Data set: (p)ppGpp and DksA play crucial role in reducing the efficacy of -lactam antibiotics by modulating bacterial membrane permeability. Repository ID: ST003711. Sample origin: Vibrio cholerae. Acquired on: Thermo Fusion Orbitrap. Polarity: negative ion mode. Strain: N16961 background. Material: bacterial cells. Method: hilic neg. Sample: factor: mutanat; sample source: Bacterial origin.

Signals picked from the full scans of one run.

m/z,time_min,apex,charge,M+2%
378.865,9.89,5.0e3,-,-
524.772,9.95,8.5e3,-,-
384.784,9.95,5.7e3,-,-
242.985,9.95,4.8e3,-,-
106.041,9.98,2.2e4,-,-
121.039,9.98,6.0e3,-,-
329.031,9.98,4.8e3,-,-
236.861,10.01,1.1e4,-,-
221.067,10.01,5.9e3,-,-
127.001,10.04,4.0e4,-,-
334.838,10.04,1.1e4,-,-
550.796,10.04,5.3e3,-,-
228.848,10.07,1.1e4,-,-
482.761,10.09,5.2e3,-,-
624.747,10.09,4.9e3,-,-
490.774,10.12,6.3e3,-,-
148.051,10.12,5.0e3,-,-
444.823,10.15,7.3e3,-,-
180.840,10.18,9.9e3,-,-
254.891,10.18,6.7e3,-,-
468.868,10.18,5.8e3,-,-
406.950,10.18,5.8e3,-,-
572.861,10.21,9.7e3,-,-
604.783,10.21,5.5e3,-,-
110.899,10.24,4.5e4,-,-
115.040,10.24,3.9e4,-,-
129.056,10.24,3.8e4,-,-
311.169,10.24,3.1e4,-,-
404.812,10.24,5.5e3,-,-
408.946,10.24,5.1e3,-,-
127.001,10.27,3.8e4,-,-
238.801,10.27,5.8e3,-,-
297.153,10.30,1.6e4,-,-
135.031,10.30,6.1e3,-,-
446.763,10.30,5.3e3,-,-
298.881,10.30,5.3e3,-,-
322.744,10.36,5.4e3,-,-
264.843,10.39,9.6e3,-,-
506.748,10.39,6.9e3,-,-
522.779,10.39,5.8e3,-,-
320.747,10.39,4.9e3,-,-
566.770,10.39,4.8e3,-,-
490.915,10.42,8.7e3,-,-
686.812,10.42,5.9e3,-,-
127.001,10.48,3.9e4,-,-
180.840,10.48,7.6e3,-,-
265.148,10.48,5.9e3,-,-
157.087,10.51,3.3e4,-,-
125.900,10.51,5.5e3,-,-
550.814,10.54,8.0e3,-,-
139.051,10.54,6.1e3,-,-
412.957,10.54,4.8e3,-,-
112.023,10.57,8.7e3,-,-
236.971,10.57,6.1e3,-,-
380.890,10.57,5.1e3,-,-
152.046,10.57,4.8e3,-,-
492.772,10.60,5.0e3,-,-
370.833,10.63,1.9e4,-,-
158.082,10.66,5.1e3,-,-
338.893,10.69,5.2e3,-,-
134.944,10.71,8.8e3,-,-
108.021,10.71,5.7e3,-,-
298.881,10.71,4.9e3,-,-
476.863,10.74,4.8e3,-,-
136.923,10.77,6.1e3,-,-
648.791,10.77,5.6e3,-,-
141.092,10.77,5.4e3,-,-
336.778,10.77,5.1e3,-,-
215.033,10.77,4.8e3,-,-
157.052,10.77,4.8e3,-,-
564.790,10.80,9.9e3,-,-
458.800,10.80,6.5e3,-,-
248.869,10.80,5.2e3,-,-
646.794,10.83,9.0e3,-,-
604.783,10.83,5.2e3,-,-
640.720,10.83,5.0e3,-,-
116.959,10.86,8.4e3,-,-
348.786,10.86,5.1e3,-,-
312.172,10.89,7.2e3,-,-
418.724,10.89,5.5e3,-,-
115.040,10.92,3.7e4,-,-
135.031,10.92,6.4e3,-,-
272.838,10.92,6.1e3,-,-
134.036,10.92,5.2e3,-,-
136.941,10.95,5.3e3,-,-
320.747,10.95,5.2e3,-,-
151.051,10.95,5.1e3,-,-
96.960,10.95,5.1e3,-,-
75.009,10.98,2.8e4,-,-
158.090,10.98,4.8e3,-,-
436.871,11.01,6.2e3,-,-
326.111,11.01,4.9e3,-,-
129.056,11.04,4.0e4,-,-
157.123,11.04,2.9e4,-,-
93.009,11.04,7.3e3,-,-
120.057,11.07,5.2e3,-,-
388.913,11.07,5.0e3,-,-
132.020,11.07,4.9e3,-,-
326.188,11.10,5.6e3,-,-
127.001,11.13,3.9e4,-,-
514.819,11.13,5.5e3,-,-
144.075,11.13,4.9e3,-,-
442.826,11.16,7.2e3,-,-
180.840,11.19,8.6e3,-,-
492.837,11.19,7.5e3,-,-
368.893,11.22,1.5e4,-,-
123.028,11.22,8.5e3,-,-
382.887,11.22,5.1e3,-,-
194.956,11.22,4.8e3,-,-
157.051,11.22,4.8e3,-,-
548.816,11.28,1.1e4,-,-
412.883,11.28,5.0e3,-,-
125.900,11.28,4.9e3,-,-
426.801,11.28,4.9e3,-,-
115.040,11.36,3.9e4,-,-
213.186,11.36,6.2e3,-,-
410.769,11.36,5.1e3,-,-
162.940,11.42,5.5e3,-,-
94.030,11.45,5.1e3,-,-
127.001,11.54,3.9e4,-,-
134.047,11.54,3.5e4,-,-
490.857,11.54,1.2e4,-,-
352.997,11.54,4.9e3,-,-
432.815,11.57,8.1e3,-,-
211.134,11.57,5.0e3,-,-
135.031,11.60,6.7e3,-,-
180.840,11.63,6.9e3,-,-
624.746,11.63,6.4e3,-,-
220.887,11.63,4.8e3,-,-
492.856,11.63,4.8e3,-,-
264.914,11.63,4.8e3,-,-
115.040,11.66,4.0e4,-,-
119.025,11.66,6.6e3,-,-
662.767,11.66,5.9e3,-,-
670.838,11.66,4.9e3,-,-
458.910,11.66,4.7e3,-,-
143.071,11.69,3.8e4,-,-
612.796,11.69,5.6e3,-,-
410.910,11.69,5.3e3,-,-
372.831,11.69,5.0e3,-,-
530.793,11.72,5.2e3,-,-
110.025,11.75,7.4e3,-,-
140.035,11.75,5.2e3,-,-
163.040,11.78,6.7e3,-,-
352.868,11.78,4.8e3,-,-
394.878,11.81,1.0e4,-,-
173.118,11.81,5.8e3,-,-
306.853,11.81,5.4e3,-,-
161.944,11.84,6.7e3,-,-
130.957,11.90,5.7e3,-,-
215.010,11.93,7.4e3,-,-
124.051,11.93,4.9e3,-,-
158.090,11.96,5.0e3,-,-
616.675,11.96,5.0e3,-,-
134.047,11.99,3.3e4,-,-
346.928,11.99,5.6e3,-,-
272.913,12.02,5.1e3,-,-
272.970,12.05,5.8e3,-,-
330.898,12.05,5.1e3,-,-
382.887,12.05,5.0e3,-,-
368.836,12.08,3.0e4,-,-
80.917,12.08,5.6e3,-,-
94.030,12.08,4.8e3,-,-
168.103,12.13,5.5e3,-,-
164.021,12.13,5.2e3,-,-
143.071,12.16,3.2e4,-,-
566.788,12.16,9.6e3,-,-
147.030,12.16,5.2e3,-,-
115.040,12.19,3.9e4,-,-
394.859,12.28,1.4e4,-,-
143.021,12.28,5.1e3,-,-
162.940,12.28,4.9e3,-,-
326.111,12.28,4.8e3,-,-
155.071,12.34,8.2e3,-,-
111.009,12.37,5.1e3,-,-
220.971,12.40,2.4e4,-,-
99.045,12.40,4.8e3,-,-
372.813,12.43,6.4e3,-,-
99.020,12.43,5.2e3,-,-
129.056,12.46,3.8e4,-,-
180.088,12.46,5.5e3,-,-
240.798,12.46,5.0e3,-,-
167.071,12.46,4.9e3,-,-
127.001,12.49,4.1e4,-,-
309.171,12.49,4.8e3,-,-
566.770,12.52,5.2e3,-,-
664.765,12.55,5.3e3,-,-
146.046,12.55,5.3e3,-,-
143.978,12.58,6.4e3,-,-
137.918,12.58,4.9e3,-,-
482.844,12.61,1.0e4,-,-
134.944,12.64,6.4e3,-,-
344.849,12.67,9.7e3,-,-
107.025,12.70,7.3e3,-,-
134.036,12.70,5.8e3,-,-
108.020,12.72,5.7e3,-,-
420.721,12.72,5.0e3,-,-
125.900,12.72,4.7e3,-,-
121.041,12.75,4.8e3,-,-
223.020,12.78,5.2e3,-,-
238.801,12.78,5.0e3,-,-
670.838,12.81,6.3e3,-,-
82.030,12.81,5.2e3,-,-
290.936,12.81,4.9e3,-,-
125.900,12.81,4.7e3,-,-
83.025,12.84,3.8e4,-,-
136.051,12.84,7.3e3,-,-
135.031,12.84,6.0e3,-,-
115.040,12.87,4.3e4,-,-
127.001,12.87,3.6e4,-,-
97.041,12.87,1.0e4,-,-
130.957,12.87,5.2e3,-,-
98.967,12.90,4.9e4,-,-
134.047,12.93,3.6e4,-,-
137.024,12.93,9.5e3,-,-
400.758,12.93,5.9e3,-,-
435.270,12.96,5.0e3,-,-
604.725,12.96,5.0e3,-,-
402.756,12.96,5.0e3,-,-
151.051,12.96,4.8e3,-,-
177.092,12.96,4.8e3,-,-
169.087,12.99,6.4e3,-,-
152.046,12.99,5.3e3,-,-
173.082,13.02,4.9e3,-,-
201.026,13.05,3.9e4,-,-
120.057,13.05,5.4e3,-,-
115.040,13.08,3.8e4,-,-
622.750,13.08,5.9e3,-,-
135.031,13.08,5.7e3,-,-
648.791,13.11,4.7e3,-,-
348.786,13.14,5.3e3,-,-
115.040,13.25,4.2e4,-,-
426.801,13.25,5.2e3,-,-
172.106,13.29,5.6e3,-,-
532.842,13.29,5.4e3,-,-
352.213,13.29,5.0e3,-,-
240.798,13.35,5.2e3,-,-
232.837,13.35,4.9e3,-,-
392.880,13.41,2.8e4,-,-
171.874,13.44,6.7e3,-,-
408.771,13.44,6.4e3,-,-
135.031,13.47,5.8e3,-,-
336.778,13.50,5.8e3,-,-
213.186,13.50,5.3e3,-,-
622.750,13.50,5.2e3,-,-
163.076,13.52,5.3e3,-,-
122.036,13.58,8.3e3,-,-
83.025,13.61,3.3e4,-,-
219.175,13.61,4.8e3,-,-
178.062,13.64,4.8e3,-,-
157.087,13.67,3.9e4,-,-
115.040,13.67,3.6e4,-,-
151.051,13.67,6.4e3,-,-
262.955,13.67,4.8e3,-,-
352.919,13.73,5.0e3,-,-
127.001,13.79,3.6e4,-,-
354.820,13.79,5.5e3,-,-
98.967,13.82,5.0e4,-,-
143.071,13.82,4.1e4,-,-
213.150,13.82,7.5e3,-,-
306.853,13.85,5.7e3,-,-
648.791,13.88,4.9e3,-,-
187.010,13.94,5.5e3,-,-
458.910,14.00,6.6e3,-,-
326.111,14.00,4.8e3,-,-
199.098,14.03,4.8e3,-,-
98.967,14.05,5.0e4,-,-
157.087,14.05,3.9e4,-,-
194.956,14.05,4.8e3,-,-
492.855,14.08,5.1e3,-,-
174.992,14.11,3.6e4,-,-
360.823,14.11,1.1e4,-,-
304.856,14.11,7.0e3,-,-
164.021,14.11,5.2e3,-,-
129.056,14.14,4.3e4,-,-
115.040,14.14,4.3e4,-,-
288.888,14.20,1.2e4,-,-
588.835,14.23,9.0e3,-,-
446.763,14.26,6.1e3,-,-
360.932,14.26,5.3e3,-,-
435.270,14.26,4.9e3,-,-
83.025,14.29,3.7e4,-,-
296.901,14.32,1.3e4,-,-
135.031,14.32,6.1e3,-,-
87.020,14.32,5.8e3,-,-
213.186,14.32,5.0e3,-,-
267.197,14.32,4.9e3,-,-
82.030,14.35,6.0e3,-,-
290.936,14.35,5.6e3,-,-
133.950,14.35,4.9e3,-,-
152.046,14.35,4.9e3,-,-
171.103,14.38,4.2e4,-,-
272.970,14.38,5.8e3,-,-
312.927,14.38,5.0e3,-,-
336.778,14.38,4.9e3,-,-
111.009,14.38,4.7e3,-,-
127.001,14.41,3.4e4,-,-
115.040,14.44,4.0e4,-,-
134.047,14.50,3.3e4,-,-
112.999,14.50,6.9e3,-,-
312.172,14.50,6.3e3,-,-
157.051,14.50,5.3e3,-,-
588.751,14.50,5.0e3,-,-
248.869,14.50,4.8e3,-,-
128.035,14.59,1.8e4,-,-
75.009,14.62,4.0e4,-,-
143.071,14.62,3.9e4,-,-
100.004,14.62,1.1e4,-,-
135.031,14.62,5.6e3,-,-
136.923,14.62,5.5e3,-,-
202.987,14.64,1.3e4,-,-
136.941,14.64,5.4e3,-,-
139.051,14.64,5.2e3,-,-
134.944,14.64,5.1e3,-,-
129.030,14.64,4.9e3,-,-
664.765,14.67,5.5e3,-,-
153.030,14.70,6.8e3,-,-
140.035,14.73,5.9e3,-,-
134.047,14.79,3.1e4,-,-
238.801,14.88,5.2e3,-,-
161.945,14.88,5.0e3,-,-
338.775,14.91,5.1e3,-,-
115.040,14.94,3.9e4,-,-
129.056,14.94,3.8e4,-,-
147.030,14.94,4.9e3,-,-
232.837,14.97,5.4e3,-,-
159.103,15.03,9.8e3,-,-
458.909,15.03,5.0e3,-,-
123.020,15.06,5.9e3,-,-
134.047,15.09,3.1e4,-,-
98.025,15.09,3.0e4,-,-
132.982,15.09,1.1e4,-,-
99.020,15.09,5.5e3,-,-
125.900,15.12,4.9e3,-,-
115.040,15.18,4.4e4,-,-
143.071,15.21,4.1e4,-,-
174.992,15.21,3.8e4,-,-
348.786,15.21,5.1e3,-,-
116.972,15.23,4.9e4,-,-
372.831,15.23,5.5e3,-,-
135.031,15.23,4.9e3,-,-
384.867,15.26,1.8e4,-,-
112.040,15.26,6.0e3,-,-
176.981,15.26,5.1e3,-,-
314.980,15.29,1.1e4,-,-
280.927,15.29,4.9e3,-,-
115.040,15.35,3.9e4,-,-
234.976,15.35,1.4e4,-,-
566.770,15.35,5.7e3,-,-
138.031,15.35,5.3e3,-,-
145.087,15.38,1.2e4,-,-
624.746,15.38,5.5e3,-,-
522.780,15.38,5.2e3,-,-
458.800,15.41,7.3e3,-,-
312.933,15.41,6.7e3,-,-
640.719,15.41,5.2e3,-,-
444.823,15.50,6.4e3,-,-
286.890,15.53,2.2e4,-,-
270.216,15.56,5.8e3,-,-
326.111,15.56,4.8e3,-,-
134.047,15.62,3.4e4,-,-
123.009,15.62,6.0e3,-,-
470.790,15.62,5.2e3,-,-
115.040,15.68,4.0e4,-,-
412.957,15.68,8.5e3,-,-
169.062,15.68,5.1e3,-,-
116.972,15.71,5.0e4,-,-
134.036,15.80,4.8e3,-,-
116.972,15.85,4.7e4,-,-
143.071,15.85,3.8e4,1,-
98.025,15.91,3.1e4,-,-
164.021,15.91,5.0e3,-,-
558.892,15.91,4.9e3,-,-
115.040,15.94,4.0e4,-,-
129.056,15.97,4.0e4,-,-
113.024,15.97,1.1e4,-,-
143.021,15.97,6.3e3,-,-
299.003,16.00,5.5e3,-,-
408.771,16.00,5.1e3,-,-
116.972,16.03,5.0e4,-,-
484.842,16.09,5.6e3,-,-
272.913,16.09,5.4e3,-,-
159.066,16.09,4.9e3,-,-
116.972,16.18,4.8e4,-,-
115.040,16.18,4.1e4,-,-
203.023,16.18,8.7e3,-,-
129.056,16.26,4.2e4,-,-
157.087,16.26,3.8e4,-,-
99.045,16.26,6.0e3,-,-
310.935,16.29,2.5e4,-,-
386.865,16.29,1.0e4,-,-
428.857,16.29,5.7e3,-,-
102.028,16.29,5.5e3,-,-
336.778,16.29,5.2e3,-,-
129.030,16.29,4.8e3,-,-
134.047,16.35,3.6e4,-,-
114.020,16.35,1.5e4,-,-
144.066,16.35,5.7e3,-,-
110.899,16.38,3.6e4,-,-
185.082,16.38,8.2e3,-,-
